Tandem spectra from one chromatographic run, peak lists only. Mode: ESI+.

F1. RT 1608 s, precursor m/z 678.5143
678.5143;100% 646.4884;20% 566.3891;12% 184.0732;10% 557.4777;5% 517.4100;5% 573.4724;5% 631.5156;4% 470.4086;4% 524.3911;3% 603.4702;2% 534.3633;2% 663.4900;2% 475.4004;2% 501.4148;1% 556.4699;1% 388.3316;1% 474.3916;1%

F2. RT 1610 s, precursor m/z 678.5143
566.6136;100% 646.7131;41% 573.7122;14% 517.6274;12% 631.7496;12% 557.6841;11% 661.6989;9% 603.7023;8% 660.9042;7% 524.5614;7% 615.6865;5% 475.5830;5% 555.6486;4% 184.1816;4% 565.9263;4% 567.4875;3% 586.7712;3% 534.6345;3%

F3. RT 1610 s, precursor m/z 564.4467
310.2816;100% 309.2784;61% 140.1432;7% 223.1114;6% 105.0334;5% 133.0852;4% 117.0695;4% 138.1275;4% 453.3410;3% 149.0603;3% 91.0537;2% 532.2693;2% 95.0856;2% 267.2685;2%

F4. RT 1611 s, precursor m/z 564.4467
548.6287;100% 547.6140;44% 549.4840;2%

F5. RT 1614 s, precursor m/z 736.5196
719.6215;100% 171.2130;62% 654.6039;5% 487.5781;4% 431.4862;4% 718.0574;3% 581.7296;2% 624.8025;2%

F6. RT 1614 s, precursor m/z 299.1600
149.0596;100% 240.2319;44% 241.2356;12% 299.1619;11% 102.0914;5% 121.0285;4% 271.1338;3% 287.9985;2%

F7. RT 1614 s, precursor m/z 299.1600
243.1985;100% 149.1394;97% 243.8329;8%

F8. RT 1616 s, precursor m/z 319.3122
151.1700;100% 273.3003;97% 249.3006;77% 149.1520;74% 217.1830;46% 109.1503;43% 135.0860;42% 150.1082;42% 179.2041;30% 277.3280;24% 175.2269;22% 181.1889;22% 205.2484;21% 163.0654;21% 209.2552;19% 189.2002;18% 81.0959;14% 164.0383;13%

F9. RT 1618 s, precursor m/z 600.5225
376.4375;100% 582.5532;35% 487.7735;24% 583.6535;20% 585.7738;19% 528.7056;14% 334.3445;13% 537.6213;7% 542.6603;7% 222.2327;5% 477.7438;4% 555.7114;4% 519.6542;4% 540.6924;4% 564.5595;3% 568.7243;3% 526.7479;3% 565.6429;3%

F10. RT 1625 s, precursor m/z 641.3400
193.1505;100% 401.3398;93% 313.1892;61% 521.4637;36% 501.4095;30% 399.3395;24% 397.3022;12% 503.3541;11% 295.2303;10% 623.5682;9% 519.4364;7% 191.1190;7% 207.1229;6% 297.2141;6% 563.3949;5% 596.6964;5% 417.3113;4% 520.7769;4%

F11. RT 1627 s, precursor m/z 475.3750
419.4020;100% 429.5242;65% 355.1034;56% 101.1170;41% 205.2533;26% 385.4681;20% 363.4335;13% 428.5066;10% 417.4467;9% 402.4665;7% 420.1770;7% 355.7930;7% 430.4960;7% 440.4951;7% 439.5395;7% 118.1528;6% 312.2467;5% 386.4587;5%

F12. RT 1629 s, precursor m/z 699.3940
681.7330;100% 682.7406;49% 600.7665;40% 680.8048;38% 641.6677;37% 587.6624;37% 601.6885;33% 597.7336;31% 640.6749;28% 626.9208;27% 657.5803;23% 690.1866;22% 639.7746;22% 511.6077;21% 586.6879;20% 667.7646;19% 625.8047;14% 663.7466;14%

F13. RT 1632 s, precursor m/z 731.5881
731.5902;100% 619.4651;99% 533.4047;46% 577.4667;22% 465.3417;18% 645.5286;15% 184.0732;10% 546.4124;4% 466.3492;4% 563.4026;3% 98.0964;3% 516.4013;3% 618.4464;3% 532.3969;3% 490.3504;2% 658.5358;2%

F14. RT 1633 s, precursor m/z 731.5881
619.6464;100% 533.5939;13% 645.7242;13% 618.7972;6% 620.3589;6% 466.5074;4% 577.6716;4% 578.6722;4%

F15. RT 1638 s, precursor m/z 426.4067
409.5003;100% 381.4580;30% 369.4241;23% 380.4528;14% 392.3791;7% 410.3225;6% 367.3826;5% 378.9540;4% 313.3101;4% 267.3354;4% 371.4301;4% 382.4683;4% 348.3355;4%

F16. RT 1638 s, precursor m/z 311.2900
255.2767;100% 167.1976;87% 149.1797;79% 165.1421;61% 125.1202;57% 265.3128;55% 72.0885;52% 153.1559;47% 177.2211;44% 292.6838;41% 267.2672;39% 294.3325;28% 214.2129;25% 127.1543;24% 207.1763;23% 171.1572;23%

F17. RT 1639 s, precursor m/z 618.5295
618.5303;100% 506.4048;43% 464.4065;35% 463.3989;25% 351.2738;24% 352.2813;10% 156.1382;5% 309.2760;5% 546.4851;5% 489.4148;4% 377.2897;4% 140.1068;3% 197.1507;3% 138.1276;2% 100.0757;2% 98.0964;2% 490.4217;1% 532.4647;1%

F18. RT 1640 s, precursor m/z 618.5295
506.5464;100% 463.5427;18% 464.5450;8% 351.3802;6% 507.2379;5% 600.6664;4% 505.6926;2%

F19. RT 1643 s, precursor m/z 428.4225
372.2241;100% 297.2785;65% 311.2938;64% 371.2196;19% 410.3977;11% 170.1538;8% 300.3253;7% 171.1572;5% 109.1014;5% 282.3121;4% 381.3547;4% 172.1340;4% 298.3124;4% 123.1164;4% 305.2438;4% 103.0988;4% 410.3087;4% 111.1170;3%

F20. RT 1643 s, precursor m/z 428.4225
372.3925;100% 371.3989;22% 341.2298;14% 368.4487;11% 319.0903;7% 392.6638;6% 298.2800;6% 312.3496;6% 398.6574;5% 260.3199;5% 299.3715;5% 394.4710;4% 328.0925;3% 386.4704;3% 364.7605;3% 228.2192;3% 373.2989;3% 253.8880;3%

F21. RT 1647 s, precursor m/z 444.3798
311.3693;100% 426.4736;60% 427.4496;29% 425.8019;10% 323.2845;7% 381.4181;5% 384.4486;5% 369.2779;4% 385.3757;3% 223.2288;3% 400.4401;2% 258.2625;2% 257.1526;2% 398.3250;2%

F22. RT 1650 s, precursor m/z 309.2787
309.2755;100% 137.1322;96% 109.1011;93% 95.0855;86% 183.1377;83% 123.1167;81% 291.2680;71% 151.1479;48% 165.1635;46% 97.1012;42% 111.1167;40% 179.1792;39% 113.0595;36% 207.1740;34% 165.1272;30% 273.2574;28% 179.1428;25% 189.1633;22%

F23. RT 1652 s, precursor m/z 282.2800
156.0800;100% 177.2153;93% 81.1130;84% 266.1768;76% 165.1006;69% 142.1782;54% 114.1526;43% 143.1820;40% 199.2546;38% 248.1385;37% 139.1570;35% 254.3038;31% 166.1673;26%

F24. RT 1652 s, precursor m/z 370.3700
353.3419;100% 244.3057;43% 288.3308;33% 258.2649;29% 260.2947;27% 329.1916;21% 233.2900;17% 175.1747;15% 312.3763;14% 189.1872;14% 147.1334;13% 215.2415;13% 162.1649;13% 176.2144;13% 351.3064;13% 338.3808;13% 136.1297;12% 195.0764;12%

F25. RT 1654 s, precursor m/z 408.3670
391.4805;100% 221.2749;68% 266.3274;55% 363.4188;46% 249.2823;23% 222.2473;19% 364.3389;4% 392.1830;3% 267.3300;3% 324.3748;3%

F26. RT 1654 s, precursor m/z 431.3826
244.1797;100% 311.3613;49% 173.1697;25% 413.4248;23% 228.2414;18% 209.2064;13% 312.3735;12% 245.2337;12% 163.1667;9% 226.2486;8% 191.1642;7% 293.3210;6% 149.1489;5% 386.4285;4% 198.2232;4% 181.1989;4% 95.1240;4% 131.1007;4%

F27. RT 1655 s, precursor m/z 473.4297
455.5318;100% 417.3669;50% 456.4787;26% 361.4236;7% 244.2604;7% 416.4764;7% 431.4922;5% 401.4518;5% 347.3288;5% 375.3702;4% 385.4010;4% 429.5155;4% 173.1834;4% 371.3481;3% 426.9117;3% 195.1806;3% 414.4856;3% 217.2726;3%

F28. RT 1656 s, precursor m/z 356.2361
339.4189;100% 268.3149;81% 169.1782;23% 282.3357;21% 300.3419;14% 212.0431;10% 269.2550;9% 227.1930;7% 309.3351;7% 299.3578;7% 254.2975;6% 145.1559;4% 239.1911;4%

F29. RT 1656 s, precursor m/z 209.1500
191.1875;100% 173.1873;65% 149.1362;14% 192.1457;13% 81.1056;7% 147.1754;6% 166.1442;5% 125.1342;4% 167.1017;4% 153.1439;4% 131.1250;4% 107.1429;4% 109.1349;3% 181.2234;3% 133.1258;3% 127.1531;2% 174.1898;2%

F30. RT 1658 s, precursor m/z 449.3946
393.4798;100% 432.5245;88% 337.3033;34% 389.6769;20% 291.3592;20% 404.4094;18% 430.6896;18% 361.4203;18% 327.4048;18% 375.8090;17% 402.4437;17% 419.6613;14% 228.9536;12% 349.6640;12% 395.4666;12% 307.3101;12% 182.1728;12% 407.8147;11%

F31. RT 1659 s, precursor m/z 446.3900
430.2840;100% 429.4548;52% 427.7057;43% 390.4013;29% 342.3236;17% 388.4763;15% 386.6551;12% 373.4336;12% 334.3905;10% 205.2365;9% 350.2896;9% 320.3208;8% 252.1855;8% 303.3651;8% 411.4608;7% 323.3402;7% 389.4468;7% 374.3518;6%

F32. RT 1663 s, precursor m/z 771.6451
727.5835;100% 671.5759;84% 754.6606;62% 631.7570;59% 660.7408;32% 184.2022;24% 729.7667;24% 755.7682;21% 659.9604;15% 728.5012;12% 490.5201;10% 712.9005;10% 587.6341;10% 686.7148;10% 615.5615;9% 714.7830;9% 670.9391;8% 736.7432;8%

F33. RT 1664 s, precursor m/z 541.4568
156.1991;100% 523.6077;95% 524.4755;32% 440.1497;28% 313.3810;18% 485.4970;18% 506.9585;14% 507.6540;14% 476.8740;14% 376.1000;11% 477.5757;10% 522.6666;10% 449.5254;9% 376.9117;9% 334.7734;8% 508.3101;8% 415.4336;7% 513.6729;7%

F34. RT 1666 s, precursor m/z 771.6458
753.6750;100% 659.8534;51% 713.6699;33% 711.6707;24% 739.7406;21% 712.7764;21% 489.5253;20% 684.6832;17% 733.7366;16% 488.3318;16% 754.6989;15% 630.7662;15% 735.8441;15% 585.6629;14% 728.8779;13% 655.8180;12% 673.7358;11% 726.8677;11%

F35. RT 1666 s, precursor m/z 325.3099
325.3064;100% 123.1167;47% 109.1011;41% 95.0855;36% 129.0908;28% 137.1322;27% 97.1011;25% 111.1167;20% 307.2985;19% 157.1220;17% 111.0803;16% 121.1011;15% 149.1322;14% 151.1480;12% 139.1115;12% 107.0854;12% 135.1167;11% 99.0804;11%

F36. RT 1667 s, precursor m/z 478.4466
461.5326;100% 459.6514;32% 422.5101;18% 443.5268;14% 415.4351;10% 419.4653;9% 462.5402;8% 349.3694;7% 423.4681;6% 295.0867;6% 378.6794;5% 348.3535;5% 448.7642;4% 463.6844;4% 357.0066;3% 233.2257;3% 239.2621;3% 389.4483;3%

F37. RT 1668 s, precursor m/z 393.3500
149.1137;100% 337.2504;85% 376.4007;85% 151.1608;69% 168.1350;66% 167.1670;63% 150.1310;63% 169.1089;55% 131.1234;54% 109.1487;24% 132.0361;17% 271.2774;17% 125.1263;15% 233.2654;15% 134.1687;14% 135.1572;14% 323.3828;13%

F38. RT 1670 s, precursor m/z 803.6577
691.7546;100% 785.8171;63% 786.7650;30% 743.7230;19% 767.6503;18% 618.8219;17% 773.9581;16% 520.4113;13% 741.0524;12% 619.7463;12% 521.3906;11% 449.6559;10% 648.4309;9% 701.8396;9% 447.4314;9% 549.6221;8% 477.1559;8% 579.4878;7%

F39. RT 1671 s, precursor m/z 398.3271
381.4677;100% 382.0688;5%

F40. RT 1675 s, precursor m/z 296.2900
226.2819;100% 240.2874;65% 170.1851;46% 142.1333;30% 279.2938;25% 128.1456;19% 81.0824;10% 218.2727;8% 181.2140;8% 241.1044;4% 100.0939;4% 170.8459;4% 166.0295;3%

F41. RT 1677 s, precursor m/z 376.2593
358.4059;100% 292.3252;10% 357.4082;9% 293.2975;8% 359.4053;6% 320.3652;5% 235.2401;4% 302.3616;4% 331.3420;4% 222.2710;3% 193.2090;3% 249.2856;2% 291.3449;2% 348.4008;2% 230.2564;2% 204.1631;2% 208.1912;2%

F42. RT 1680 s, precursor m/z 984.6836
227.2603;100% 967.9122;30% 199.2155;15% 967.1892;6% 359.3461;4% 331.2200;3% 337.4045;3% 531.5141;3% 503.4289;3% 741.7162;2% 459.4473;2% 966.3806;2% 271.3220;2% 949.9335;2%

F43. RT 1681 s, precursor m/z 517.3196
499.5908;100% 498.6505;24% 461.4204;21% 323.2564;19% 321.1453;16% 377.3048;14% 457.5010;12% 404.3971;12% 500.5901;9% 460.4938;8% 443.4446;8% 475.4283;7% 405.4427;5% 489.5406;5% 454.4827;5% 433.4908;5% 508.8487;4% 471.4944;4%

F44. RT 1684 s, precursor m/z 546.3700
529.5442;100% 528.5669;96% 459.3296;94% 527.6301;54% 490.3562;30% 501.6050;20% 489.3841;19% 510.5405;18% 327.3789;16% 500.7256;14% 486.5485;14% 511.4700;12% 514.6541;11% 474.5399;11% 487.5962;10% 461.3820;9% 441.3926;9% 485.6512;9%

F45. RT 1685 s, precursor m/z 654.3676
637.5626;100% 636.7905;20% 582.4151;12% 594.6472;5% 195.1150;5% 596.6902;4% 591.5622;4% 595.6407;3% 638.5149;3% 635.9418;2% 583.2590;2% 622.6207;2% 593.7166;2% 645.3109;2% 598.6283;2%

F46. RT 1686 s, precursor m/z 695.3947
102.1278;100% 637.3418;44% 581.2791;15% 353.1879;6% 695.3977;6% 184.0731;3% 635.5198;3% 525.2170;2%

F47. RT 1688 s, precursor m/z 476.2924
459.4997;100% 441.4849;15% 440.8337;8% 420.4776;4% 402.4382;4% 460.2789;2% 415.7975;2% 439.6771;2% 431.5311;2% 349.2745;2%

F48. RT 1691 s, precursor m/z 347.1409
291.1954;100% 206.2623;8% 165.1993;5% 189.2290;5% 292.0504;5% 205.2163;3% 151.2001;3% 203.1998;3% 179.1956;3% 221.2433;3% 135.1783;2% 109.1285;2% 305.2353;2%

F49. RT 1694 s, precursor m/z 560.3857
542.5897;100% 541.5928;65% 543.6063;32% 421.7237;24% 503.5877;23% 502.5457;19% 497.4610;17% 504.4641;14% 525.6223;14% 501.5858;14% 460.4990;13% 500.5135;12% 344.2922;11% 524.7070;11% 459.5364;11% 513.6748;8% 471.5652;7% 523.6714;7%

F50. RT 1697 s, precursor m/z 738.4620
637.5354;100% 720.7017;21% 678.7244;13% 639.5552;11% 703.8501;11% 721.6927;8% 706.6740;8% 679.8149;6% 680.7462;6% 653.5923;5% 597.8768;5% 638.6293;5% 664.7108;4% 719.7559;4% 677.8398;4% 705.8896;4% 703.2039;4% 640.6210;4%

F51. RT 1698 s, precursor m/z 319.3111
151.1568;100% 135.1211;65% 179.2094;60% 123.1420;53% 207.2331;48% 165.2044;47% 217.2663;46% 163.1947;40% 235.2660;40% 302.2295;40% 189.2389;40% 231.2467;37% 161.1875;37% 121.0999;36% 273.2950;34% 221.2353;32% 97.0758;28% 147.1027;20%

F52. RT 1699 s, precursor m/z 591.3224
559.5034;100% 573.6277;79% 572.7358;26% 574.6094;20% 531.5886;15% 479.5516;13% 533.5944;11% 517.6587;8% 535.5929;8% 555.5792;8% 471.4664;8% 543.5511;7% 545.6406;7% 546.6124;7% 532.8074;6% 544.9648;6% 529.6756;5% 503.6950;5%

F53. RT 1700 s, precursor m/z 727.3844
709.6986;100% 639.5667;69% 667.7479;66% 708.7279;50% 668.7142;45% 628.8716;43% 669.7273;35% 615.7386;30% 640.5930;20% 710.6656;20% 666.8346;19% 614.6193;18% 638.5422;17% 653.6887;14% 629.8702;14% 682.8119;12% 606.8331;12% 641.8052;11%

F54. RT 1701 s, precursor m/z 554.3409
207.2368;100% 519.4304;47% 221.2367;26% 536.6339;23% 535.6722;13% 537.5521;12% 441.4676;11% 311.2829;10% 491.6508;8% 325.3362;8% 497.8659;7% 117.1221;7% 129.1360;7% 530.1595;4% 509.5641;4% 494.5697;4% 235.2484;4% 415.4601;3%

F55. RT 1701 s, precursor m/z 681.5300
510.3685;100% 594.4259;92% 133.0859;33% 376.2612;25% 184.0737;19% 181.0837;12% 195.0998;11% 313.1629;10% 255.1184;10% 417.3708;9% 649.4267;9% 475.4122;9% 137.0571;9% 123.0408;8% 102.0676;8% 644.5682;8% 253.1408;8% 291.1912;6%

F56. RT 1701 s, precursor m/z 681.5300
594.6102;100% 663.6743;12% 673.2277;12% 621.4990;9% 595.3336;6% 623.7749;4% 664.6359;4% 649.6637;4% 607.6948;4% 547.2461;3% 662.7890;3% 596.6265;2% 549.6233;2% 489.6952;2% 645.7289;2% 561.7565;2%

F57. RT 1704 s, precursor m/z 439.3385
421.4881;100% 383.3576;38% 420.4933;26% 365.4249;20% 337.3316;17% 403.4911;16% 422.5140;14% 379.3791;9% 197.2187;8% 382.4354;7% 407.4327;7% 341.3268;6% 309.3809;6% 380.3917;6% 141.1200;6% 267.2213;5% 323.1788;5% 313.3688;5%

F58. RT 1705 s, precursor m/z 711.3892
653.5931;100% 693.8083;49% 595.6326;27% 637.6884;25% 692.7810;22% 651.7714;19% 591.7052;17% 694.6782;14% 626.5081;11% 654.7386;9% 652.7922;8% 594.7726;8% 650.7118;8% 596.7909;8% 503.6803;7% 599.7275;7% 649.7590;7% 638.6353;7%

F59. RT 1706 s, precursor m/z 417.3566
361.3216;100% 167.1563;47% 399.4601;15% 149.1012;10% 131.0525;7% 129.1078;3% 398.4283;3% 119.1102;2%

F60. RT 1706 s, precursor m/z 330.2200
312.3182;100% 270.3061;40% 268.2994;29% 210.0995;15% 204.1465;14% 269.3004;13% 311.3119;11% 203.1439;11% 123.1171;10% 312.1701;7% 226.8313;7% 185.8378;7% 257.2642;7% 176.9156;6% 206.2633;5% 150.8369;5%

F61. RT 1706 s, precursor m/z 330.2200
274.3298;100% 203.2171;91% 313.3520;85% 149.1713;44% 210.2195;39% 245.0189;30% 296.3656;27% 272.3258;26% 209.1734;22% 254.1227;19% 135.1552;19% 232.2957;18% 285.1814;17% 314.0133;15% 228.0569;14% 253.2172;14% 150.1142;14% 178.2223;14%

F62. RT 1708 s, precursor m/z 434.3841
123.1120;100% 109.1504;99% 378.3533;95% 398.4844;71% 323.2641;57% 371.3986;56% 374.2680;55% 377.3401;44% 324.8837;44% 137.1704;41% 110.1181;40% 389.4405;40% 124.0383;38% 375.4334;38% 119.1494;32% 419.4951;31% 353.6572;30% 399.4634;30%

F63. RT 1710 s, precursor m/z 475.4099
457.5327;100% 419.4196;71% 458.5180;25% 417.4908;24% 439.4660;9% 363.4303;8% 415.4400;8% 430.5277;6% 353.3888;6% 401.4495;6% 376.4011;4% 420.3877;4% 443.5027;3% 412.4583;3% 163.1909;3% 427.6600;2% 377.4419;2% 416.4540;2%

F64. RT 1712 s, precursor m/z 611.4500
356.0698;100% 355.0694;73% 221.0837;19% 285.0096;15% 299.0618;15% 239.0950;14% 300.0613;13% 416.0354;13% 149.0449;12% 286.0090;11% 222.0844;9% 282.0502;9% 401.9844;7% 240.0954;7% 376.3068;7% 419.9968;6% 594.4244;6% 281.0504;5%

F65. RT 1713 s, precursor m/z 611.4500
594.6038;100% 356.1810;33% 355.2046;24% 593.7209;11% 595.3895;6% 553.6742;4% 376.3881;3% 578.2846;3% 357.1472;3% 592.7762;2% 551.4832;2%

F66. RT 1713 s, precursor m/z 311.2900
143.1809;100% 123.1536;81% 191.2361;70% 151.1502;47% 153.1780;37% 149.1867;32% 177.1983;27% 83.1107;21% 135.1417;17% 225.2073;15%

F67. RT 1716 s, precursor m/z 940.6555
227.2368;100% 199.2178;46% 566.3073;44% 923.9067;24% 922.9835;9% 584.2292;5% 459.4412;4% 359.3765;4% 340.0587;3% 503.4482;3% 531.5637;3% 567.4133;2% 271.3220;2%

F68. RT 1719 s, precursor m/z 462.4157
417.4200;100% 445.3489;82% 444.5327;58% 399.4699;12% 443.6998;10% 384.2958;7% 404.4597;7% 418.3313;6% 336.4051;5% 406.3864;5% 427.4735;5% 381.4260;4% 377.4448;3% 426.5015;3% 319.3464;3% 208.2073;3% 342.4160;3% 348.4040;2%

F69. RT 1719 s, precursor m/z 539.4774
521.7218;100% 522.4815;80% 520.9950;20% 506.3410;20% 503.5120;16% 481.6636;16% 483.5512;14% 507.5209;12% 465.6832;9% 480.5465;7% 284.2919;6% 295.2882;6% 282.2413;6% 419.6508;5% 445.5338;5% 283.3561;5% 482.5603;5% 417.3480;5%

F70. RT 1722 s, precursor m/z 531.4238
419.2999;100% 531.4261;45% 140.1070;29% 265.1772;15% 377.3023;12% 404.2768;12% 377.2575;2%

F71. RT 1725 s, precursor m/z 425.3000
425.3043;100% 140.1432;21% 341.2469;12% 141.1466;10% 369.2422;10% 397.3098;3% 217.1584;3% 285.1846;2% 177.1273;2% 225.1822;2% 325.2335;1% 233.1530;1% 149.0594;1% 123.1167;1% 135.0805;1% 207.1376;1% 313.1830;1% 97.0647;1%

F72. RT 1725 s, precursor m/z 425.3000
369.4404;100% 341.4026;36% 407.4966;34% 140.1604;12% 219.2165;8% 303.3779;7% 368.6524;5% 285.3409;4% 177.2140;4% 313.3513;4% 408.4940;3% 396.7474;3% 163.1815;2% 381.4582;2%

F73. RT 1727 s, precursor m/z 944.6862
227.2620;100% 199.2344;38% 927.9056;25% 926.8005;25% 857.7321;12% 859.8109;11% 831.7018;9% 832.9353;8% 359.4003;7% 684.7947;6% 331.3459;6% 912.8217;4% 271.3120;4% 902.0533;4% 200.0684;4% 908.8218;4% 616.4032;4% 782.8260;3%

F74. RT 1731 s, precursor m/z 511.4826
493.5509;100% 494.5978;23% 427.4500;22% 455.4900;20% 453.5413;19% 451.5094;15% 385.4435;12% 466.5693;10% 389.3879;8% 448.4590;8% 467.6585;7% 255.2999;7% 464.9308;6% 269.3130;6% 384.3709;6% 454.7809;6% 227.2234;5% 439.5044;5%

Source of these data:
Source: Homo sapiens
Acquired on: LTQ Orbitrap Velos
Time: 48 h
Treatment: mock infection
Method: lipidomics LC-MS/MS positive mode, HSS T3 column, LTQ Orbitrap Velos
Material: primary human airway epithelial cells
Dataset: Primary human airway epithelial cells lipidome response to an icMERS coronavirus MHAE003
